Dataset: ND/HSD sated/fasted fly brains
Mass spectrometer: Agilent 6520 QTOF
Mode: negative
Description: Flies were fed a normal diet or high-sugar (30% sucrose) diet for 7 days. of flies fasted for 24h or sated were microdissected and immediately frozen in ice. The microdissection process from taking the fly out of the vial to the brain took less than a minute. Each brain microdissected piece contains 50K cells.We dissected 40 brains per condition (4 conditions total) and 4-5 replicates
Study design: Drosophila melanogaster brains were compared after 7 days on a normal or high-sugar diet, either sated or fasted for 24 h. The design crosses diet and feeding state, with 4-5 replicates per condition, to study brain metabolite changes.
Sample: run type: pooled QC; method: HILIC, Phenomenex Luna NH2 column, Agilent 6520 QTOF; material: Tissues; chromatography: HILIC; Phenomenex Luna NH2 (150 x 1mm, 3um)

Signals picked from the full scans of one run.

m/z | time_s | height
354.853 | 1082 | 7.1e2
204.914 | 1083 | 8.1e2
212.912 | 1083 | 7.6e2
325.018 | 1083 | 7.4e2
152.934 | 1083 | 7.0e2
196.904 | 1084 | 1.4e3
268.900 | 1084 | 1.0e3
207.070 | 1085 | 2.1e3
156.945 | 1085 | 2.0e3
173.101 | 1086 | 1.2e3
176.983 | 1086 | 7.6e2
337.899 | 1087 | 1.3e3
150.936 | 1087 | 1.3e3
1000.923 | 1087 | 1.2e3
283.264 | 1088 | 8.6e2
365.886 | 1089 | 9.2e2
398.857 | 1089 | 6.8e2
346.878 | 1090 | 8.4e2
957.970 | 1091 | 1.8e3
414.872 | 1092 | 7.2e2
371.867 | 1093 | 9.1e2
274.881 | 1095 | 1.7e3
691.977 | 1095 | 8.9e2
186.972 | 1095 | 6.7e2
311.900 | 1097 | 1.4e3
430.834 | 1098 | 1.1e3
268.900 | 1098 | 9.7e2
444.863 | 1098 | 7.8e2
365.890 | 1099 | 1.0e3
233.058 | 1100 | 7.7e2
214.914 | 1101 | 2.1e3
272.090 | 1101 | 9.1e2
354.853 | 1102 | 7.3e2
293.891 | 1103 | 2.1e3
287.911 | 1103 | 1.8e3
365.885 | 1103 | 9.8e2
328.060 | 1103 | 7.5e2
366.886 | 1104 | 2.1e3
294.889 | 1104 | 1.8e3
150.938 | 1104 | 8.6e2
328.057 | 1105 | 1.1e3
442.867 | 1106 | 1.4e3
321.086 | 1106 | 1.4e3
173.105 | 1106 | 9.2e2
308.076 | 1107 | 1.4e3
456.831 | 1107 | 9.4e2
395.868 | 1107 | 8.6e2
268.903 | 1108 | 8.4e2
353.858 | 1108 | 7.0e2
196.906 | 1109 | 1.5e3
260.917 | 1109 | 7.8e2
353.853 | 1109 | 7.6e2
290.909 | 1110 | 8.0e2
192.905 | 1110 | 6.9e2
208.071 | 1111 | 7.0e2
414.869 | 1113 | 1.1e3
372.870 | 1113 | 6.9e2
287.913 | 1114 | 1.7e3
311.904 | 1114 | 1.2e3
430.838 | 1114 | 1.1e3
440.872 | 1114 | 1.1e3
456.836 | 1114 | 8.3e2
518.846 | 1115 | 8.4e2
289.907 | 1115 | 7.8e2
176.929 | 1115 | 7.7e2
257.924 | 1116 | 9.8e2
312.901 | 1117 | 1.2e3
134.975 | 1117 | 8.4e2
490.800 | 1117 | 8.2e2
296.038 | 1118 | 1.4e3
311.899 | 1118 | 9.2e2
338.897 | 1119 | 1.4e3
578.816 | 1119 | 8.0e2
194.938 | 1120 | 2.0e3
473.845 | 1120 | 1.1e3
456.831 | 1121 | 1.5e3
203.067 | 1121 | 1.4e3
199.970 | 1121 | 1.1e3
259.920 | 1121 | 8.8e2
518.850 | 1121 | 8.7e2
455.247 | 1121 | 8.0e2
98.953 | 1121 | 7.9e2
552.814 | 1121 | 7.4e2
152.931 | 1121 | 6.7e2
231.098 | 1122 | 2.0e3
164.011 | 1122 | 2.0e3
376.137 | 1122 | 1.9e3
534.808 | 1122 | 1.8e3
330.166 | 1122 | 1.8e3
431.217 | 1122 | 1.6e3
412.824 | 1122 | 1.4e3
395.868 | 1122 | 1.4e3
366.985 | 1122 | 1.3e3
313.053 | 1122 | 1.2e3
414.874 | 1122 | 1.2e3
335.902 | 1123 | 2.1e3
359.162 | 1123 | 7.4e2
332.143 | 1123 | 7.3e2
198.955 | 1123 | 7.1e2
144.066 | 1125 | 1.3e3
